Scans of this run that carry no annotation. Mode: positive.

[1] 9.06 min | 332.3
• 137.9		7
• 164.9		20
• 265.0		22
• 267.9		12
• 290.9		28
• 291.2		19
• 291.2		10
• 294.9		22
• 296.9		8
• 299.9		11
• 308.9		6
• 310.2		37
• 311.7		11
• 320.9		30
• 323.2		11
• 330.3		28
• 332.3		100
• 332.4		24

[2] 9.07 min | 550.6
• 298.4		31
• 308.8		37
• 376.9		41
• 381.1		39
• 389.2		41
• 422.9		34
• 439.3		39
• 461.8		39
• 467.8		39
• 480.8		43
• 487.3		32
• 495.6		37
• 495.8		37
• 507.3		26
• 533.4		49
• 547.3		72
• 547.8		31
• 550.6		100

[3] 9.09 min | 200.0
• 109.9		56
• 121.8		34
• 138.0		49
• 139.0		33
• 154.0		41
• 155.0		56
• 158.0		41
• 159.0		48
• 160.0		44
• 166.9		54
• 171.0		41
• 175.0		100
• 177.0		43
• 183.1		43
• 186.1		35
• 189.0		42
• 200.1		34
• 200.1		33

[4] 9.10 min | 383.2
• 100.1		6
• 204.5		7
• 205.1		7
• 209.2		9
• 214.9		7
• 256.4		7
• 284.3		6
• 295.2		7
• 308.1		9
• 328.4		7
• 337.9		7
• 348.1		6
• 364.8		8
• 365.8		7
• 380.8		6
• 380.9		18
• 381.3		16
• 383.2		100

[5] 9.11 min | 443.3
• 233.2		32
• 290.9		24
• 299.9		26
• 323.2		65
• 324.2		27
• 340.9		30
• 341.2		69
• 359.3		25
• 360.2		26
• 389.4		26
• 393.9		24
• 399.8		25
• 403.0		28
• 416.8		27
• 419.3		28
• 437.2		34
• 443.3		100
• 443.3		54

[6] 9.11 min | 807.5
• 216.9		25
• 402.9		24
• 410.8		21
• 428.9		25
• 474.8		29
• 537.9		25
• 597.0		27
• 599.2		24
• 610.2		29
• 676.5		22
• 682.7		24
• 690.7		28
• 692.6		21
• 739.2		34
• 742.7		29
• 746.7		23
• 807.5		100
• 807.6		29

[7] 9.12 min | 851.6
• 177.6		23
• 359.2		27
• 370.0		49
• 454.3		27
• 464.3		23
• 586.7		26
• 649.7		28
• 670.7		22
• 724.7		28
• 788.7		32
• 807.5		23
• 809.1		33
• 809.6		40
• 811.6		23
• 812.9		29
• 838.0		23
• 851.6		100
• 851.7		27

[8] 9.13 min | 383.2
• 156.7		3
• 166.8		4
• 199.2		4
• 223.6		3
• 246.1		4
• 260.9		4
• 274.4		3
• 325.9		4
• 331.2		9
• 334.9		4
• 340.2		4
• 358.9		5
• 371.9		4
• 373.3		4
• 381.3		23
• 381.4		4
• 383.2		100
• 383.3		6

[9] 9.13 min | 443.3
• 172.0		42
• 240.9		39
• 249.0		64
• 319.0		36
• 341.2		89
• 356.2		39
• 359.3		55
• 365.9		36
• 379.8		42
• 390.4		48
• 394.8		45
• 404.9		37
• 405.8		39
• 412.8		47
• 415.0		42
• 415.3		44
• 441.3		43
• 443.3		100

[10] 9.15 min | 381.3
• 163.7		20
• 177.6		17
• 205.9		18
• 245.1		15
• 249.0		17
• 254.9		14
• 282.2		14
• 289.9		15
• 296.2		17
• 300.1		16
• 312.9		18
• 318.7		15
• 349.2		15
• 356.2		14
• 360.2		15
• 379.3		15
• 381.2		15
• 381.3		100

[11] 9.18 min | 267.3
• 116.0		39
• 163.9		40
• 175.1		50
• 194.1		44
• 198.9		46
• 203.1		89
• 203.6		37
• 212.1		100
• 214.7		47
• 220.9		68
• 224.2		43
• 225.2		38
• 230.9		41
• 237.2		37
• 240.2		48
• 245.0		50
• 245.9		37
• 246.1		37

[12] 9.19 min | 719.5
• 413.3		25
• 415.2		30
• 425.8		33
• 447.2		30
• 544.3		27
• 584.8		23
• 606.7		28
• 625.7		26
• 636.6		25
• 639.8		23
• 640.8		37
• 641.2		34
• 642.9		30
• 678.7		40
• 689.8		29
• 716.5		32
• 719.5		100
• 719.6		37

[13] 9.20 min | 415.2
• 172.1		100
• 197.7		35
• 290.9		39
• 300.9		39
• 313.9		43
• 339.8		44
• 340.9		43
• 342.9		42
• 350.9		51
• 356.2		48
• 356.8		36
• 368.9		34
• 370.9		37
• 373.1		37
• 375.9		39
• 379.9		35
• 385.9		39
• 413.3		36

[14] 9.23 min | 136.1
• 116.0		35
• 117.0		33
• 134.1		32
• 136.1		100

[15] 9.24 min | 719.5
• 137.4		21
• 250.9		30
• 408.8		18
• 421.2		18
• 456.3		19
• 501.8		20
• 528.8		21
• 546.7		23
• 575.5		21
• 610.8		20
• 626.8		18
• 627.8		21
• 636.7		31
• 648.9		27
• 671.8		26
• 676.0		19
• 716.5		22
• 719.5		100

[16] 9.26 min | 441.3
• 203.1		36
• 270.1		43
• 276.9		40
• 304.9		50
• 308.9		64
• 316.9		50
• 341.2		96
• 346.8		60
• 348.9		42
• 359.2		77
• 370.9		36
• 372.8		42
• 391.5		38
• 400.3		50
• 407.8		38
• 441.3		100
• 441.4		46
• 441.4		59

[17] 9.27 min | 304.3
• 125.3		15
• 205.1		19
• 208.9		18
• 212.2		28
• 218.0		17
• 224.1		14
• 235.9		18
• 259.1		14
• 259.6		22
• 264.9		16
• 268.1		18
• 271.4		19
• 276.9		20
• 278.6		25
• 282.6		18
• 284.1		16
• 286.9		17
• 304.3		100

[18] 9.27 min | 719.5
• 164.1		37
• 374.8		25
• 492.8		29
• 532.7		24
• 557.8		22
• 594.8		36
• 599.7		20
• 606.8		24
• 612.5		19
• 655.8		23
• 656.7		28
• 671.4		22
• 678.7		32
• 713.3		24
• 717.5		27
• 719.4		20
• 719.5		100
• 719.6		22

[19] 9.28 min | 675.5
• 212.9		20
• 267.3		21
• 323.2		27
• 355.2		22
• 428.9		21
• 461.3		20
• 496.8		26
• 564.8		24
• 567.2		22
• 581.7		21
• 594.7		23
• 604.8		24
• 621.9		19
• 638.6		20
• 654.8		30
• 673.2		20
• 675.5		100
• 675.5		23

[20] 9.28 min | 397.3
• 124.1		27
• 130.0		23
• 183.9		30
• 199.1		27
• 205.1		20
• 286.9		20
• 304.9		25
• 326.2		22
• 330.9		22
• 331.2		17
• 336.3		23
• 355.9		29
• 357.1		22
• 370.8		21
• 376.0		29
• 395.2		22
• 397.2		19
• 397.3		100

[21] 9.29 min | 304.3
• 120.2		26
• 187.1		26
• 203.9		31
• 212.2		45
• 231.9		24
• 235.0		23
• 240.5		32
• 255.9		26
• 257.3		25
• 259.1		23
• 265.2		29
• 266.9		28
• 272.9		25
• 275.0		24
• 283.4		29
• 283.6		25
• 304.2		23
• 304.3		100

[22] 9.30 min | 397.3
• 129.1		37
• 158.0		40
• 167.0		40
• 184.9		39
• 195.6		41
• 231.1		41
• 295.8		37
• 314.9		41
• 330.0		33
• 348.9		41
• 357.1		42
• 358.9		35
• 359.2		32
• 369.3		50
• 378.1		45
• 391.9		38
• 397.2		33
• 397.3		100

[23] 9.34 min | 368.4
• 212.0		24
• 229.1		34
• 284.9		33
• 285.8		25
• 286.8		31
• 293.9		46
• 298.9		34
• 302.2		25
• 305.8		44
• 328.2		32
• 329.7		36
• 330.1		40
• 340.9		36
• 341.7		38
• 355.1		24
• 366.2		25
• 368.2		39
• 368.4		100

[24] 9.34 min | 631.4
• 316.2		36
• 358.0		41
• 394.3		46
• 469.7		54
• 512.9		31
• 514.8		50
• 520.8		53
• 522.8		37
• 525.1		41
• 552.3		33
• 554.2		42
• 559.8		39
• 568.8		29
• 582.8		34
• 588.2		36
• 593.3		48
• 604.9		40
• 631.4		100

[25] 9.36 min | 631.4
• 221.0		21
• 306.9		22
• 371.2		26
• 386.9		20
• 468.3		19
• 470.4		23
• 473.8		21
• 487.8		20
• 499.8		20
• 505.3		22
• 511.3		18
• 534.8		16
• 548.3		19
• 564.3		19
• 571.4		20
• 582.8		17
• 609.8		23
• 631.4		100

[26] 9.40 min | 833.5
• 346.8		30
• 403.2		29
• 404.2		33
• 513.8		49
• 535.3		33
• 566.8		29
• 657.5		100
• 658.5		32
• 690.7		32
• 725.2		35
• 738.7		32
• 743.8		36
• 752.7		27
• 771.7		29
• 772.2		41
• 784.7		42
• 833.5		81
• 833.5		36

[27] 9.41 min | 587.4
• 287.1		43
• 322.9		38
• 338.2		52
• 376.8		39
• 419.8		44
• 426.3		61
• 426.3		69
• 427.2		38
• 472.8		41
• 510.9		41
• 523.7		53
• 527.7		34
• 543.4		46
• 549.4		56
• 584.4		100
• 584.9		42
• 585.3		37
• 587.4		80

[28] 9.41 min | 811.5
• 119.0		46
• 131.1		50
• 179.1		51
• 181.2		43
• 243.2		44
• 267.8		74
• 289.2		100
• 307.2		63
• 311.3		54
• 330.2		47
• 494.4		53
• 496.8		48
• 617.5		81
• 618.5		59
• 619.5		69
• 793.5		51
• 794.5		65
• 808.5		65

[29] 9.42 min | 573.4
• 258.1		40
• 281.1		34
• 287.1		40
• 306.9		46
• 324.9		35
• 371.2		31
• 407.3		42
• 407.9		35
• 412.8		35
• 429.8		41
• 447.0		37
• 481.1		37
• 521.8		43
• 527.1		38
• 535.8		40
• 548.3		37
• 573.4		100
• 573.5		58

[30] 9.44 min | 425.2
• 191.1		17
• 211.1		15
• 213.1		16
• 219.1		25
• 219.6		17
• 228.1		13
• 229.0		13
• 288.9		11
• 308.5		17
• 329.9		11
• 337.2		100
• 337.7		43
• 338.2		14
• 360.8		13
• 362.9		12
• 363.2		14
• 369.9		14
• 396.0		13

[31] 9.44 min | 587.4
• 331.2		18
• 337.2		22
• 369.2		14
• 433.4		21
• 462.8		21
• 513.9		18
• 520.8		17
• 554.9		18
• 557.2		15
• 584.2		15
• 584.5		15
• 584.9		20
• 585.5		16
• 585.5		23
• 585.8		18
• 587.4		100
• 587.5		18
• 587.6		17

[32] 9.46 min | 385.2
• 121.1		44
• 170.9		20
• 224.9		24
• 226.2		34
• 278.9		25
• 279.8		19
• 313.2		26
• 314.9		25
• 315.9		23
• 344.9		31
• 346.2		18
• 361.9		25
• 371.6		32
• 378.9		31
• 383.3		21
• 385.2		34
• 385.2		100
• 385.3		34

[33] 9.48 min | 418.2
• 109.0		27
• 125.1		24
• 219.1		28
• 277.1		22
• 278.9		26
• 291.1		25
• 299.8		22
• 311.3		24
• 314.2		21
• 323.0		26
• 338.9		32
• 347.9		25
• 350.9		29
• 364.2		50
• 371.8		32
• 381.2		41
• 400.8		22
• 418.2		100

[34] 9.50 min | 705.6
• 115.1		29
• 168.1		35
• 191.1		44
• 224.1		30
• 316.2		31
• 342.9		35
• 367.9		35
• 388.4		49
• 428.8		34
• 458.8		31
• 465.7		31
• 500.8		32
• 556.0		48
• 609.7		31
• 618.8		31
• 703.9		35
• 705.5		73
• 705.6		100

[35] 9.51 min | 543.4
• 227.0		18
• 242.0		23
• 248.4		19
• 272.9		18
• 411.4		24
• 426.3		19
• 426.9		21
• 435.8		27
• 439.2		20
• 447.4		25
• 454.8		21
• 463.2		23
• 466.8		18
• 491.9		28
• 499.0		20
• 501.1		26
• 519.5		20
• 543.4		100

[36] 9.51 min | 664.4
• 259.9		26
• 284.3		28
• 336.2		23
• 382.9		31
• 424.3		36
• 490.9		38
• 496.8		26
• 584.7		33
• 596.8		23
• 603.8		26
• 642.7		23
• 645.1		27
• 660.4		35
• 661.5		25
• 662.0		33
• 662.5		30
• 664.4		100
• 664.7		24

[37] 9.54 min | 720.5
• 160.0		91
• 177.1		80
• 178.0		98
• 340.3		93
• 395.0		100
• 420.2		65
• 442.3		69
• 464.8		94
• 512.8		70
• 564.4		67
• 572.7		76
• 573.9		78
• 627.8		74
• 630.8		69
• 638.7		72
• 650.8		74
• 707.5		69
• 720.6		70

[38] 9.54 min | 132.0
• 108.0		68
• 130.2		100

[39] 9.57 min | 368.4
• 208.1		31
• 213.2		27
• 215.7		29
• 279.9		23
• 294.9		22
• 301.2		22
• 302.9		26
• 320.8		29
• 320.9		22
• 321.2		22
• 333.9		20
• 337.9		26
• 338.9		31
• 340.9		24
• 359.9		23
• 366.3		31
• 368.3		24
• 368.4		100

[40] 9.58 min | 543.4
• 141.1		57
• 274.2		30
• 287.2		26
• 300.4		48
• 372.8		44
• 376.3		29
• 385.2		33
• 404.9		36
• 443.8		37
• 451.8		45
• 468.8		31
• 484.7		31
• 498.5		56
• 522.4		30
• 523.5		37
• 541.3		39
• 543.0		41
• 543.4		100

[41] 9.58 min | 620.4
• 253.0		37
• 466.9		34
• 468.8		36
• 483.4		35
• 484.8		33
• 523.8		33
• 554.7		34
• 558.3		44
• 575.1		40
• 600.7		39
• 617.4		58
• 618.1		34
• 618.4		41
• 618.6		51
• 620.2		38
• 620.4		100
• 620.5		45
• 620.8		42

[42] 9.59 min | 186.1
• 101.0		83
• 102.0		71
• 115.0		79
• 116.0		33
• 117.0		71
• 118.0		59
• 119.0		62
• 126.0		67
• 132.9		71
• 140.0		34
• 143.0		83
• 144.0		60
• 144.0		62
• 146.0		74
• 162.0		84
• 163.1		69
• 171.1		79
• 186.1		100

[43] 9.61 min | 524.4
• 131.0		49
• 271.2		45
• 274.9		39
• 302.9		56
• 322.9		36
• 348.7		47
• 381.3		35
• 391.9		42
• 402.8		41
• 428.8		47
• 432.3		40
• 455.4		38
• 460.8		43
• 463.1		43
• 481.1		35
• 482.2		38
• 521.3		44
• 524.4		100

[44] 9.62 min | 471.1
• 116.1		13
• 129.1		13
• 172.1		23
• 223.9		15
• 262.7		14
• 276.9		14
• 299.8		16
• 337.7		15
• 341.2		14
• 375.5		15
• 390.3		14
• 398.5		16
• 413.8		13
• 428.8		13
• 430.8		12
• 468.3		13
• 469.3		13
• 471.1		100

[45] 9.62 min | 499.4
• 217.2		62
• 227.0		92
• 258.0		43
• 277.0		47
• 322.9		45
• 324.9		40
• 334.9		49
• 335.3		51
• 366.3		44
• 366.9		48
• 372.1		53
• 430.8		45
• 454.3		57
• 455.8		51
• 462.6		63
• 496.8		63
• 499.2		49
• 499.4		100

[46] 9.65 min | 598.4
• 253.2		26
• 348.2		18
• 398.2		25
• 402.3		18
• 459.2		32
• 468.8		19
• 490.8		20
• 505.8		20
• 514.8		16
• 520.8		17
• 550.8		19
• 552.8		16
• 573.0		19
• 574.8		23
• 578.8		18
• 596.4		22
• 598.3		24
• 598.4		100

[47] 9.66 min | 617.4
• 177.1		62
• 227.0		51
• 321.1		36
• 499.8		33
• 505.3		36
• 515.8		55
• 532.8		38
• 540.4		35
• 543.8		40
• 547.3		46
• 553.8		43
• 556.7		35
• 571.4		29
• 574.7		57
• 583.8		30
• 600.8		36
• 617.4		36
• 617.4		100

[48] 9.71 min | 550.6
• 118.0		35
• 305.5		22
• 342.9		33
• 378.8		25
• 406.9		36
• 444.9		22
• 486.8		27
• 498.8		36
• 502.9		25
• 504.8		27
• 506.9		43
• 508.8		58
• 518.8		32
• 528.0		22
• 548.3		25
• 548.3		26
• 550.5		25
• 550.6		100

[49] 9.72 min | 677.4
• 342.2		46
• 429.9		33
• 455.3		46
• 519.4		31
• 530.8		34
• 534.8		32
• 538.3		43
• 565.8		39
• 574.2		42
• 589.4		43
• 590.5		100
• 594.5		37
• 608.7		32
• 641.4		38
• 674.4		33
• 675.5		32
• 677.5		53
• 677.5		55

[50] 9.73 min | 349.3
• 138.1		43
• 177.4		34
• 225.4		21
• 251.1		22
• 251.2		35
• 256.9		48
• 271.2		34
• 288.1		38
• 302.9		26
• 307.3		25
• 313.2		38
• 320.9		31
• 347.2		25
• 349.2		100
• 349.2		41
• 349.3		84

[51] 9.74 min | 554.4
• 219.2		10
• 270.3		9
• 300.9		10
• 355.2		10
• 422.8		11
• 441.4		10
• 447.8		12
• 515.5		12
• 519.8		11
• 532.8		10
• 548.4		9
• 551.3		9
• 551.4		11
• 551.6		13
• 552.6		9
• 554.4		100
• 554.5		11
• 554.7		12

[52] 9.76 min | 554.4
• 240.9		6
• 328.2		5
• 417.2		7
• 417.7		5
• 424.8		6
• 459.3		9
• 481.3		7
• 538.5		8
• 544.4		6
• 544.4		7
• 551.4		5
• 551.4		6
• 551.6		7
• 551.9		6
• 552.7		10
• 554.4		100
• 554.5		8
• 554.5		5

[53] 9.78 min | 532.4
• 199.1		25
• 236.1		16
• 240.9		27
• 268.1		17
• 372.4		23
• 380.9		17
• 382.8		18
• 395.3		16
• 419.8		25
• 435.2		17
• 473.8		18
• 528.8		16
• 529.4		29
• 529.8		24
• 530.4		19
• 532.2		28
• 532.4		100
• 532.5		17

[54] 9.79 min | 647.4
• 159.0		37
• 267.1		38
• 312.9		27
• 330.9		30
• 332.9		25
• 359.2		30
• 361.2		33
• 444.8		27
• 444.8		26
• 447.1		37
• 463.5		33
• 532.8		35
• 582.8		25
• 607.5		37
• 620.8		30
• 645.4		30
• 645.5		47
• 647.4		100

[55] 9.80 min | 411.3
• 187.0		27
• 234.4		39
• 245.9		24
• 305.1		22
• 329.1		25
• 341.2		100
• 342.2		27
• 357.2		24
• 359.2		27
• 360.3		27
• 364.9		31
• 369.9		27
• 371.2		23
• 388.9		23
• 400.9		24
• 408.3		32
• 411.3		80
• 411.3		24

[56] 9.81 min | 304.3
• 198.9		10
• 202.0		21
• 212.2		18
• 218.9		14
• 234.1		3
• 241.2		14
• 241.9		15
• 244.9		15
• 245.9		15
• 252.1		17
• 256.1		26
• 294.9		23
• 302.3		20
• 302.5		4
• 304.3		19
• 304.3		100

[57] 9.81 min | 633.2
• 293.4		14
• 329.2		22
• 427.1		14
• 454.3		24
• 476.8		16
• 477.8		15
• 478.4		14
• 492.8		16
• 557.6		17
• 595.8		15
• 610.8		15
• 630.4		22
• 630.5		14
• 631.4		41
• 631.5		15
• 633.2		100
• 633.4		29
• 633.4		29

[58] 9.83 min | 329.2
• 247.9		26
• 249.3		35
• 259.9		25
• 262.0		18
• 268.3		21
• 275.2		25
• 282.3		27
• 285.3		18
• 285.3		30
• 285.4		25
• 286.3		23
• 288.9		23
• 295.1		23
• 295.6		27
• 324.2		16
• 329.2		27
• 329.2		100
• 329.5		23

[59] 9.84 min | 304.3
• 104.0		21
• 212.2		16
• 212.8		5
• 213.2		26
• 240.2		26
• 245.4		22
• 256.9		17
• 274.2		25
• 279.0		23
• 280.0		9
• 284.9		15
• 285.3		23
• 302.2		22
• 304.3		100

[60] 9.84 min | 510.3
• 183.1		18
• 246.5		22
• 323.2		15
• 337.8		16
• 363.8		17
• 372.9		15
• 387.3		21
• 422.3		16
• 441.3		15
• 444.8		13
• 461.8		22
• 488.5		19
• 492.8		16
• 494.2		14
• 507.3		19
• 508.8		20
• 510.3		100
• 510.4		27

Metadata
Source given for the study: Montastraea annularis
Acquired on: maXis
Method: maXis
Study: M annularis microbial community isolates
